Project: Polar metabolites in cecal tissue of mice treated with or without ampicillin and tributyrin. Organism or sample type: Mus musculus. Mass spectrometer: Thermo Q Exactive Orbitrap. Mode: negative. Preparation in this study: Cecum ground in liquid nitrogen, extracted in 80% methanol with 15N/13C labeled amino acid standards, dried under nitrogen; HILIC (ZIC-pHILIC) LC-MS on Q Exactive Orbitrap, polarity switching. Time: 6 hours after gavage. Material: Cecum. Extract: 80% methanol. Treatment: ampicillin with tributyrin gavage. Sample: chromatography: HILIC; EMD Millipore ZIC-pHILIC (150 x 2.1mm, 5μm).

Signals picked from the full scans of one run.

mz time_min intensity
188.982 17.80 5.3e4
59.014 17.80 5.0e4
60.977 17.80 4.0e4
873.274 17.80 2.5e5
118.999 17.83 2.1e5
427.053 17.83 5.2e4
765.102 17.84 4.7e4
243.062 17.86 2.1e5
261.073 17.86 2.0e5
100.988 17.86 3.9e4
291.018 17.89 5.8e4
290.071 17.89 4.0e4
766.067 17.90 4.9e4
475.061 17.90 4.3e4
117.019 17.93 1.3e5
371.538 17.93 1.0e5
132.868 17.93 1.0e5
192.023 17.93 6.5e4
116.929 17.93 6.2e4
546.076 17.93 8.0e4
554.063 17.93 5.7e4
289.068 17.96 2.9e5
170.991 17.96 2.1e5
271.057 17.96 2.1e5
149.009 17.96 1.0e5
120.994 17.96 7.2e4
643.118 17.97 7.8e4
165.040 17.99 2.8e5
100.988 17.99 4.2e4
247.057 18.02 1.9e5
99.009 18.02 7.6e4
190.036 18.02 7.5e4
230.997 18.02 5.2e4
246.992 18.06 2.1e5
229.047 18.06 1.4e5
307.060 18.06 5.2e4
205.035 18.06 4.9e4
259.013 18.09 2.6e5
338.066 18.09 6.2e4
59.014 18.09 5.1e4
497.115 18.10 2.4e5
168.981 18.12 3.3e5
71.014 18.12 5.5e4
112.017 18.12 4.1e4
125.900 18.12 3.9e4
655.111 18.13 4.9e4
112.040 18.15 4.7e4
633.128 18.16 4.0e5
588.076 18.16 3.0e5
769.060 18.16 9.9e4
709.122 18.16 9.7e4
731.106 18.16 6.5e4
130.958 18.18 4.5e4
218.013 18.18 4.3e4
671.084 18.19 2.2e5
747.078 18.19 1.4e5
807.015 18.19 5.5e4
456.136 18.19 5.2e4
693.065 18.19 4.3e4
275.088 18.21 4.7e4
785.034 18.22 1.3e5
709.039 18.22 1.2e5
73.000 18.25 8.4e4
306.067 18.25 7.8e4
520.917 18.25 7.8e4
822.989 18.25 7.1e4
698.049 18.25 4.5e4
667.064 18.25 4.4e4
195.051 18.28 1.7e5
112.017 18.28 4.4e4
725.013 18.28 3.4e5
706.035 18.28 7.2e4
707.036 18.28 6.2e4
860.945 18.28 6.1e4
717.027 18.28 4.1e4
808.974 18.31 8.3e4
762.970 18.31 5.4e4
170.021 18.34 1.0e5
307.151 18.34 7.3e4
154.062 18.34 4.7e4
553.165 18.34 3.9e4
107.036 18.40 6.2e4
343.025 18.40 6.0e4
324.047 18.40 5.5e4
137.036 18.40 4.9e4
554.124 18.41 7.4e4
106.041 18.43 2.1e5
112.052 18.47 2.3e5
123.902 18.47 9.5e4
119.035 18.47 4.6e4
442.018 18.47 7.1e4
302.839 18.50 5.1e4
138.971 18.50 4.3e4
61.997 18.53 1.5e5
98.956 18.53 1.4e5
180.922 18.56 1.3e5
166.018 18.56 4.9e4
139.976 18.60 2.0e5
131.083 18.60 1.4e5
180.931 18.60 1.1e5
